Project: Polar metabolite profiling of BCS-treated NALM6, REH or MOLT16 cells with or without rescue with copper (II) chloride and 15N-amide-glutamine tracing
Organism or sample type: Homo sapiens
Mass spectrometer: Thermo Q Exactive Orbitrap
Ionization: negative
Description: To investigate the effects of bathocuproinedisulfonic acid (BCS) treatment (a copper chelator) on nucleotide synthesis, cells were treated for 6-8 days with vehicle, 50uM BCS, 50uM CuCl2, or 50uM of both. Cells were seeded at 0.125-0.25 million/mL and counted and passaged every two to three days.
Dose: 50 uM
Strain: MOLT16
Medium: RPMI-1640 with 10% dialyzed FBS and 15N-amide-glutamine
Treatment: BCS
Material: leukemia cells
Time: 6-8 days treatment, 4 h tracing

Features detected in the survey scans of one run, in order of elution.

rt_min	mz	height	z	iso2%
11.84	322.972	9.3e5	1	6
11.84	336.058	8.7e5	1	-
11.84	235.028	6.8e5	-	-
11.84	200.999	4.3e5	-	-
11.84	100.041	3.1e5	-	-
11.84	155.002	2.5e5	-	-
11.84	439.022	2.5e5	-	-
11.84	578.961	2.5e5	1	-
11.84	285.026	2.5e5	-	-
11.84	453.090	2.4e5	-	-
11.84	229.084	2.4e5	-	-
11.84	83.014	2.1e5	-	-
11.84	165.032	1.8e5	-	-
11.84	673.072	1.8e5	1	-
11.84	232.016	1.8e5	-	-
11.84	173.027	1.7e5	-	-
11.84	416.945	1.7e5	-	-
11.86	263.022	7.7e5	-	-
11.86	617.154	7.5e5	-	-
11.86	292.068	5.0e5	-	-
11.86	245.012	3.4e5	-	-
11.86	340.983	7.7e5	1	-
11.86	304.000	7.3e5	-	-
11.86	233.012	7.2e5	1	-
11.86	242.032	7.2e5	-	-
11.86	305.063	5.4e5	1	-
11.86	200.954	5.1e5	-	-
11.86	418.960	5.0e5	1	-
11.86	321.008	5.0e5	1	-
11.86	161.028	4.7e5	-	-
11.86	221.944	3.7e5	-	-
11.86	410.991	3.6e5	1	-
11.86	222.937	3.1e5	-	-
11.86	308.073	2.4e5	2	-
11.86	222.945	2.0e5	-	-
11.86	324.058	1.9e5	-	-
11.86	245.042	1.8e5	-	-
11.86	96.978	1.8e5	-	-
11.86	96.960	1.8e5	-	-
11.86	322.984	1.7e5	-	-
11.86	262.026	1.6e5	-	-
11.86	185.988	1.6e5	-	-
11.91	426.023	4.7e5	-	-
11.91	245.972	2.6e5	-	-
11.91	320.994	2.0e5	1	-
11.94	290.949	1.0e6	1	11
11.94	296.027	1.0e6	-	-
11.94	278.016	7.4e5	1	-
11.94	273.007	5.8e5	1	-
11.94	202.943	5.5e5	-	-
11.94	299.917	4.7e5	1	-
11.94	300.915	4.3e5	-	-
11.94	263.053	4.3e5	-	-
11.94	226.933	3.6e5	-	-
11.94	376.895	3.4e5	1	-
11.94	221.940	2.8e5	-	-
11.94	322.023	2.4e5	-	-
11.94	277.018	2.3e5	-	-
11.94	291.017	2.2e5	-	-
11.94	151.053	1.9e5	-	-
11.94	289.002	1.8e5	-	-
11.94	323.007	1.8e5	-	-
11.94	170.047	1.6e5	-	-
11.94	259.008	1.6e5	-	-
11.96	364.053	2.3e6	1	4
11.96	128.970	1.2e6	1	18
11.96	132.997	6.9e5	-	-
11.96	200.967	5.9e5	-	-
11.96	204.981	5.7e5	-	-
11.96	89.011	5.0e5	-	-
11.96	219.063	4.7e5	-	-
11.96	154.949	3.6e5	-	-
11.96	304.013	3.6e5	-	-
11.96	588.077	1.9e5	1	-
11.96	137.037	1.8e5	-	-
11.96	144.947	1.8e5	-	-
11.96	312.944	1.7e5	-	-
11.96	149.956	1.7e5	-	-
11.98	319.985	2.2e5	-	-
11.99	112.990	2.5e5	-	-
11.99	100.041	2.5e5	-	-
11.99	366.928	1.9e5	-	-
11.99	402.926	1.7e5	-	-
11.99	203.021	1.6e5	-	-
12.01	210.973	1.3e6	-	-
12.01	209.977	3.2e5	-	-
12.01	601.129	2.2e5	-	-
12.01	83.014	1.6e5	-	-
12.01	98.967	1.5e5	-	-
12.03	473.070	2.8e5	1	-
12.04	288.950	1.2e6	-	-
12.04	335.063	1.1e6	-	-
12.04	87.009	7.4e5	-	-
12.04	287.954	2.9e5	-	-
12.04	270.940	2.5e5	-	-
12.04	309.047	2.0e5	-	-
12.04	215.057	1.9e5	-	-
12.04	261.073	1.8e5	-	-
12.06	409.044	4.9e5	-	-
12.06	88.991	3.1e5	-	-
12.06	273.074	2.0e5	-	-
12.06	248.078	1.8e5	-	-
12.06	171.141	1.6e5	-	-
12.09	128.001	1.2e6	1	-
12.09	105.021	7.1e5	-	-
12.09	72.993	2.4e5	-	-
12.09	113.026	2.0e5	-	-
12.11	594.928	4.1e5	1	24
12.11	231.016	3.6e5	-	-
12.11	611.113	3.0e5	1	-
12.11	219.177	2.6e5	-	-
12.11	118.944	2.0e5	-	-
12.11	78.959	1.6e5	-	-
12.13	320.063	1.6e6	1	3
12.14	265.021	8.9e5	-	-
12.14	423.024	8.0e5	1	-
12.14	89.025	5.8e5	-	-
12.14	422.040	5.0e5	1	-
12.14	391.034	4.9e5	-	-
12.14	393.050	4.4e5	-	-
12.14	404.029	2.3e5	-	-
12.14	304.983	2.2e5	-	-
12.14	421.043	2.0e5	-	-
12.14	146.048	1.9e5	-	-
12.14	407.029	1.8e5	-	-
12.14	197.979	1.8e5	-	-
12.14	422.027	1.7e5	-	-
12.14	379.034	1.5e5	-	-
12.16	96.960	1.8e6	-	-
12.16	235.011	8.5e5	-	-
12.16	390.983	5.9e5	1	-
12.16	392.905	3.7e5	1	13
12.16	272.042	2.5e5	-	-
12.16	363.088	2.4e5	-	-
12.19	251.963	1.8e6	2	-
12.19	186.006	5.6e5	-	-
12.19	442.018	3.8e5	-	-
12.19	460.053	1.7e5	1	-
12.21	402.996	6.0e5	-	-
12.21	252.961	2.4e5	-	-
12.21	142.016	2.8e5	-	-
12.21	103.004	2.7e5	-	-
12.21	111.022	2.2e5	-	-
12.24	174.042	2.2e5	-	-
12.27	133.016	1.2e6	-	-
12.27	124.018	1.0e6	1	-
12.27	305.064	3.2e5	-	-
12.27	318.047	2.9e5	-	-
12.27	316.032	2.1e5	-	-
12.27	264.037	1.6e5	-	-
12.28	365.037	3.9e5	1	-
12.29	216.016	1.4e6	1	-
12.29	123.011	5.8e5	-	-
12.29	125.026	5.2e5	-	-
12.29	197.978	1.8e5	-	-
12.32	198.005	1.8e6	-	-
12.32	244.047	4.2e5	1	-
12.32	83.025	1.6e5	-	-
12.34	168.992	2.1e5	-	-
12.34	71.014	1.9e5	-	-
12.36	360.972	2.4e5	-	-
12.37	191.021	2.3e6	-	-
12.37	361.053	3.2e5	1	-
12.37	199.009	1.7e5	-	-
12.39	333.047	2.0e5	-	-
12.39	310.989	6.3e5	1	-
12.39	388.967	2.7e5	1	-
12.39	289.069	1.9e5	-	-
12.42	101.025	7.8e5	-	-
12.42	604.072	2.5e5	1	-
12.42	505.042	2.1e5	1	-
12.42	309.993	1.6e5	-	-
12.44	360.070	4.2e5	-	-
12.44	201.042	2.1e5	-	-
12.44	192.025	1.6e5	-	-
12.46	477.101	5.6e5	1	-
12.47	402.012	1.9e5	-	-
12.49	481.979	1.6e6	1	-
12.49	503.948	6.0e5	-	-
12.49	363.039	3.3e5	-	-
12.49	219.016	1.6e5	-	-
12.52	251.471	9.6e5	2	-
12.52	369.000	2.3e5	-	-
12.52	252.470	1.9e5	-	-
12.54	504.947	2.7e5	1	-
12.54	449.059	2.2e5	-	-
12.56	421.065	3.2e5	-	-
12.57	110.993	9.3e5	-	-
12.57	382.064	7.8e5	1	-
12.59	381.049	1.1e6	1	-
12.59	108.005	6.4e5	-	-
12.59	247.010	6.2e5	-	-
12.59	274.058	3.6e5	1	-
12.59	360.058	3.1e5	-	-
12.62	135.032	1.9e6	-	-
12.62	337.042	4.8e5	1	-
12.62	380.053	2.8e5	-	-
12.62	166.016	2.8e5	-	-
12.62	184.027	2.3e5	-	-
12.62	246.026	1.7e5	-	-
